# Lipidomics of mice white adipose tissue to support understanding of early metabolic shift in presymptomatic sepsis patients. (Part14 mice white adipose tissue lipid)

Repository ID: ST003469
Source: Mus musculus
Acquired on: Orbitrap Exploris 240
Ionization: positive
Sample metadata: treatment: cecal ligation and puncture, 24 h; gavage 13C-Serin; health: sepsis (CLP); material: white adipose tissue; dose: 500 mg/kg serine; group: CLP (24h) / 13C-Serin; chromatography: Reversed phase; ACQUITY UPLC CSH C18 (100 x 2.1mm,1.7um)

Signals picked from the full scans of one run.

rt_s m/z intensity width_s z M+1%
129 415.211 2.8e5 3 - -
129 714.605 1.5e6 2 1 40
129 742.637 1.2e6 3 1 52
129 728.624 3.7e5 2 - -
129 690.141 3.3e5 4 1 63
130 499.188 4.2e5 7 - -
130 712.590 3.9e5 5 - -
130 736.453 3.0e5 5 - -
131 798.425 4.9e5 5 1 49
131 704.585 4.9e5 5 1 55
131 425.223 3.5e5 7 - -
131 713.512 2.9e6 4 1 38
131 685.578 2.8e6 6 - -
131 313.274 2.1e6 5 1 25
131 714.473 1.8e6 4 1 44
131 331.284 1.6e6 5 1 20
131 735.485 1.4e6 3 1 52
131 683.543 1.3e6 4 1 22
131 762.504 1.1e6 3 1 46
131 1037.772 1.1e6 3 1 57
131 685.521 1.1e6 4 1 30
131 680.535 8.4e5 3 2 89
131 712.515 6.2e5 3 - -
131 399.259 5.8e5 5 1 38
131 684.529 5.8e5 3 2 120
131 729.536 5.7e5 4 1 51
131 369.240 5.5e5 3 1 19
131 769.472 3.4e5 4 1 55
131 651.536 2.8e5 5 1 41
131 706.990 2.7e5 3 - -
132 447.099 1.2e6 5 1 40
132 797.475 5.8e5 5 1 69
132 729.486 4.4e5 4 1 34
132 638.420 3.5e5 5 1 61
132 432.227 3.0e5 5 - -
133 690.533 3.3e6 7 - -
133 707.503 3.2e6 7 1 41
133 706.507 8.4e5 7 - -
133 533.280 1.2e6 4 1 41
133 483.226 7.1e5 7 1 21
133 538.387 5.9e5 5 - -
134 597.115 7.8e5 4 1 56
134 615.143 6.4e5 4 - -
134 616.142 4.6e5 4 1 49
134 709.541 3.2e5 6 1 47
135 408.309 1.6e6 3 1 21
135 375.096 5.3e5 4 - -
135 424.283 4.5e5 3 - -
135 250.178 4.4e5 5 - -
135 266.173 3.0e5 3 - -
135 727.599 2.9e5 3 - -
135 210.185 2.9e5 3 - -
135 228.196 2.5e6 3 1 11
135 459.416 1.3e6 4 1 33
135 448.185 1.2e6 4 1 46
135 476.216 1.1e6 5 1 37
135 505.087 9.1e5 5 1 44
135 226.180 4.9e5 3 - -
135 211.169 4.6e5 3 - -
135 373.081 3.3e5 8 - -
135 209.154 3.2e5 3 - -
135 227.212 2.9e5 3 - -
136 431.384 1.8e6 4 1 26
136 445.400 7.4e5 4 1 25
136 778.673 4.0e5 4 1 59
137 690.141 2.3e6 4 1 58
137 718.172 7.8e5 4 1 63
138 540.124 3.0e6 6 1 47
138 523.097 2.3e6 5 1 45
138 568.155 1.1e6 5 - -
138 569.156 7.0e5 5 1 54
138 561.053 3.2e5 4 1 47
138 582.171 2.7e5 5 1 51
142 424.415 9.0e5 4 1 35
142 554.442 8.0e5 4 1 37
142 480.157 6.2e5 5 1 42
142 547.083 4.2e5 3 1 50
143 519.139 2.5e6 4 1 46
143 704.192 1.1e6 4 1 63
143 481.352 7.3e5 5 1 31
143 707.505 3.4e5 3 - -
143 943.715 1.5e6 5 1 56
143 560.369 9.9e5 3 1 37
143 498.379 7.0e5 5 1 35
143 538.387 6.6e5 8 1 28
143 959.689 4.9e5 6 1 68
143 691.530 4.6e5 4 1 41
143 505.350 3.8e5 5 1 38
143 942.718 3.6e5 5 - -
144 466.425 2.5e6 4 1 32
144 371.240 1.2e6 6 1 21
144 353.266 6.3e5 5 1 24
144 405.155 5.8e5 5 1 22
144 467.205 5.5e5 5 1 23
144 1000.583 5.0e5 5 1 85
144 998.661 5.0e5 5 - -
144 464.130 4.1e5 8 - -
144 517.140 3.6e5 7 1 30
144 403.155 3.6e5 6 - -
144 466.329 3.4e5 5 1 32
144 989.634 3.1e5 5 1 73
144 546.353 2.9e5 5 - -
144 916.621 2.8e5 6 - -
144 683.387 3.6e6 5 1 44
144 214.918 3.2e6 5 - -
144 319.194 2.7e6 4 1 17
144 465.125 2.4e6 4 1 23
144 394.217 2.3e6 6 1 27
144 337.167 1.5e6 5 1 17
144 667.410 1.5e6 5 1 53
144 758.409 1.5e6 5 1 46
144 210.110 1.5e6 5 1 12
144 984.609 1.5e6 5 1 66
144 451.185 1.4e6 5 1 31
144 232.928 1.4e6 5 - -
144 387.182 1.3e6 5 1 22
144 599.435 9.4e5 4 1 43
144 467.162 8.4e5 5 1 27
144 917.621 8.2e5 5 1 66
144 524.175 7.8e5 5 1 35
144 493.232 7.4e5 5 1 38
144 687.411 7.2e5 4 1 37
144 755.398 7.0e5 5 1 44
144 992.644 6.8e5 4 1 50
144 415.237 6.5e5 4 - -
144 335.167 6.5e5 5 1 27
144 703.355 6.4e5 5 1 31
144 1218.844 6.3e5 5 1 76
144 978.592 6.1e5 4 1 44
144 597.116 5.8e5 5 1 51
144 433.175 5.7e5 5 1 32
144 469.120 5.5e5 5 1 24
144 360.221 5.1e5 4 - -
144 236.168 4.9e5 7 - -
144 717.333 4.8e5 5 1 52
144 325.211 4.8e5 4 - -
144 365.200 4.5e5 4 - -
144 1280.815 4.5e5 5 1 83
144 687.378 4.4e5 5 1 56
144 239.967 4.3e5 5 - -
144 682.387 4.3e5 5 - -
144 337.205 4.1e5 4 - -
144 341.185 4.0e5 5 - -
144 474.201 3.9e5 5 1 33
144 274.975 3.8e5 5 - -
144 357.147 3.8e5 5 - -
144 453.173 3.8e5 4 - -
144 216.951 3.7e5 5 - -
144 744.357 3.5e5 4 1 42
144 921.643 3.4e5 3 - -
144 707.352 3.4e5 4 - -
144 273.917 3.3e5 5 - -
144 663.514 3.3e5 5 1 49
144 651.433 3.3e5 5 - -
144 258.998 3.2e5 4 - -
144 715.404 3.2e5 3 - -
144 1060.631 3.2e5 5 1 78
144 949.637 3.2e5 3 - -
144 248.900 3.1e5 4 - -
144 721.327 3.1e5 3 - -
144 933.595 3.1e5 4 1 54
144 813.346 3.0e5 5 1 47
144 698.363 3.0e5 4 - -
144 509.208 2.9e5 5 - -
144 511.205 2.9e5 4 - -
144 653.434 2.9e5 5 1 41
144 715.334 2.8e5 3 - -
144 473.119 2.8e5 5 - -
144 425.179 2.7e5 4 - -
145 699.360 1.8e6 5 1 43
145 255.944 1.4e6 5 - -
145 764.426 1.4e6 5 1 49
145 379.282 6.6e5 4 1 22
145 693.425 5.6e5 5 1 43
145 1046.580 5.2e5 5 1 89
145 579.106 5.0e5 6 1 41
145 490.178 4.5e5 5 - -
145 927.660 4.4e5 5 1 65
145 334.159 4.4e5 5 - -
145 645.504 4.3e5 5 1 46
145 271.916 4.2e5 4 - -
145 230.890 3.8e5 4 - -
145 371.163 3.4e5 5 - -
145 766.349 3.3e5 5 - -
145 441.252 3.1e5 3 - -
145 521.162 3.0e5 4 - -
145 273.955 2.8e5 4 - -
145 705.381 2.7e5 5 1 45
146 750.374 1.2e6 5 1 74
146 530.191 8.3e5 5 1 25
146 969.732 5.7e5 5 1 78
146 826.396 4.0e5 5 1 52
146 767.349 3.8e5 5 - -
146 718.173 3.7e5 5 1 56
146 1234.819 3.0e5 5 1 91
146 999.664 2.8e5 5 1 39
146 665.431 2.8e5 5 - -
146 780.397 2.8e5 5 - -
146 455.169 3.5e5 6 - -
147 447.099 3.3e6 5 1 42
147 408.309 2.8e6 3 1 23
147 424.283 2.4e6 3 1 26
147 537.149 1.8e6 5 1 52
147 250.178 1.6e6 4 1 14
147 221.175 1.1e6 3 - -
147 266.173 9.4e5 3 - -
147 299.062 6.5e5 6 1 29
147 362.303 5.8e5 3 1 23
147 300.145 4.4e5 24 - -
147 357.049 3.8e5 5 - -
147 237.149 3.5e5 3 - -
148 228.196 1.8e6 4 1 15
148 484.436 1.0e6 4 1 29
148 244.191 6.9e5 4 - -
148 547.339 5.6e5 5 1 33
148 226.180 3.9e5 4 - -
148 678.471 3.9e5 9 - -
148 211.169 3.2e5 4 - -
148 431.384 1.5e6 4 1 27
148 526.410 1.2e6 8 1 33
148 582.208 1.1e6 5 1 49
148 459.416 8.6e5 4 1 31
148 445.400 4.6e5 4 1 27
149 531.366 1.1e6 8 1 35
149 500.395 5.0e5 5 - -
149 483.368 4.4e5 4 1 23
150 556.459 9.9e5 8 1 39
151 704.190 5.2e5 6 - -
151 660.485 3.9e5 6 1 45
152 554.442 8.9e5 7 1 37
152 498.379 3.7e5 4 1 31
152 582.473 2.8e5 7 1 37
153 421.195 4.8e5 4 1 30
154 614.143 7.7e5 5 1 57
154 597.116 6.0e5 5 1 57
154 528.427 3.2e5 7 1 31
157 447.099 1.7e6 5 1 39
157 469.081 1.5e6 4 1 40
157 547.402 1.4e6 4 1 35
157 429.089 1.2e6 5 1 37
157 464.126 8.7e5 5 1 44
157 474.313 5.6e5 5 1 31
157 485.055 4.9e5 4 1 42
157 519.371 3.9e5 4 1 28
160 340.394 7.6e5 5 1 24
160 410.399 1.6e6 5 1 27
160 519.139 7.9e5 5 1 53
160 704.190 3.3e5 6 1 63
162 690.140 4.6e5 5 1 65
163 328.321 3.7e5 5 1 23
165 530.376 6.0e5 5 1 34
165 457.287 3.1e5 5 1 30
166 498.394 3.5e5 4 1 35
166 425.305 3.1e5 4 1 32
169 582.208 5.6e5 5 1 52
169 520.140 3.3e5 6 - -
169 421.195 3.2e5 4 1 25
170 455.334 3.8e5 5 1 33
170 415.342 4.2e5 5 1 25
174 295.300 3.2e5 3 - -
174 224.128 8.9e5 43 - -
176 655.205 1.9e6 5 - -
176 227.448 1.7e6 5 - -
176 643.211 2.6e6 4 1 57
176 359.028 2.1e6 5 - -
176 375.095 1.6e6 5 - -
177 642.210 3.8e6 5 - -
177 630.261 3.4e6 6 - -
177 285.010 3.1e6 3 - -
177 429.089 2.9e6 5 - -
177 281.052 2.0e6 5 - -
177 268.978 1.9e6 5 - -
177 227.022 1.9e6 6 - -
177 227.453 1.7e6 6 - -
177 672.204 1.6e6 5 - -
178 630.138 3.2e6 5 - -
178 207.033 1.8e6 6 - -
178 577.125 1.9e6 6 - -
178 248.059 1.7e6 6 - -
181 224.128 7.5e5 10 - -
181 468.357 5.0e5 3 - -
181 766.159 3.2e5 3 - -
182 746.596 2.5e6 3 - -
182 312.362 9.9e5 3 1 21
182 764.159 6.9e5 3 - -
182 579.106 5.2e5 4 - -
182 282.905 4.6e5 5 - -
182 743.640 3.6e5 2 - -
182 427.291 2.9e5 3 - -
183 763.566 3.3e6 3 1 53
183 515.329 2.1e6 3 1 32
183 588.418 1.0e6 5 1 44
183 762.569 8.7e5 3 - -
183 511.255 5.8e5 3 - -
183 653.504 4.1e5 3 - -
183 801.576 3.6e5 3 - -
183 580.106 3.3e5 3 - -
183 381.298 2.9e5 3 - -
183 411.243 8.4e5 5 1 37
183 450.201 7.1e5 3 1 27
183 710.409 6.9e5 3 1 43
183 210.110 6.8e5 5 - -
183 239.967 6.5e5 3 - -
183 758.437 6.0e5 3 1 38
183 443.163 5.1e5 3 - -
183 597.504 4.8e5 4 1 39
183 537.310 4.3e5 3 1 40
183 230.890 4.3e5 3 - -
183 573.226 4.2e5 3 - -
183 497.161 4.0e5 3 - -
183 395.220 4.0e5 5 - -
183 430.274 3.8e5 5 - -
183 427.185 3.8e5 3 - -
183 248.900 3.7e5 4 - -
183 783.461 3.4e5 3 - -
183 250.901 2.9e5 3 - -
183 232.890 2.9e5 3 - -
183 273.955 2.8e5 3 - -
184 214.918 3.5e6 3 - -
184 232.928 1.6e6 3 - -
184 255.944 1.5e6 3 - -
184 506.191 1.2e6 4 1 28
184 469.232 1.1e6 3 1 34
184 716.427 7.6e5 4 1 48
184 425.152 7.4e5 3 1 22
184 466.179 7.1e5 3 1 23
184 441.124 6.7e5 3 1 17
184 500.175 6.2e5 4 - -
184 778.396 5.9e5 3 1 40
184 702.374 5.4e5 4 - -
184 484.152 5.3e5 3 1 45
184 271.916 4.8e5 4 - -
184 482.151 4.8e5 4 - -
184 635.387 4.6e5 3 - -
184 216.951 4.5e5 3 - -
184 568.162 4.5e5 3 - -
184 274.975 4.5e5 4 - -
184 273.917 4.4e5 3 - -
184 258.998 3.8e5 3 - -
184 331.248 3.7e5 14 - -
184 485.209 3.6e5 3 - -
184 645.426 3.5e5 3 - -
184 467.205 3.4e5 3 - -
184 707.397 3.4e5 3 - -
184 974.580 3.3e5 3 1 63
184 679.469 3.0e5 3 - -
184 764.344 3.0e5 4 - -
184 704.191 3.0e5 4 - -
185 295.957 4.7e5 4 - -
185 703.376 4.2e5 3 - -
185 493.140 3.8e5 5 - -
185 492.139 3.0e5 3 - -
186 688.161 1.1e6 4 1 63
186 671.134 6.4e5 4 1 67
187 684.257 3.7e5 3 1 66
187 637.468 3.4e5 3 2 54
187 633.151 3.3e5 3 - -
187 319.263 3.1e5 3 - -
187 373.081 2.8e5 4 - -
188 764.159 9.2e5 4 - -
188 765.160 9.0e5 3 1 64
189 511.256 6.2e5 3 - -
189 401.341 3.8e5 3 - -
189 615.456 2.7e5 3 2 66
189 507.366 9.3e5 7 1 38
189 502.410 9.0e5 7 1 32
189 497.324 8.1e5 3 1 27
189 770.578 7.2e5 6 1 27
189 475.342 5.0e5 4 1 35
189 768.578 4.3e5 6 - -
189 745.490 3.6e5 3 - -
190 818.566 1.6e6 3 1 47
190 549.454 8.3e5 3 2 56
190 763.054 7.4e5 3 1 55
190 740.092 6.4e5 3 - -
190 1067.746 6.3e5 3 - -
190 376.342 4.5e5 4 - -
190 459.240 3.6e5 5 - -
190 274.274 3.3e5 15 - -
190 460.258 3.1e5 3 - -
191 741.641 3.5e6 4 - -
191 1121.866 3.5e6 3 1 65
191 359.316 3.1e6 4 1 21
191 741.093 2.6e6 3 2 62
191 770.536 2.6e6 3 1 44
191 341.305 2.3e6 4 1 25
191 1037.827 2.2e6 4 1 63
191 397.272 2.0e6 4 1 24
191 785.599 1.9e6 3 1 47
191 427.291 1.4e6 4 1 29
191 679.519 1.1e6 5 1 44
191 983.708 9.6e5 3 2 140
191 805.056 9.4e5 3 2 87
191 853.539 8.2e5 5 1 54
191 1149.854 7.6e5 3 1 65
191 697.491 7.2e5 4 1 33
191 1120.869 6.8e5 3 - -
191 760.647 6.2e5 4 1 43
191 1090.738 6.1e5 4 1 66
191 854.488 5.7e5 4 1 44
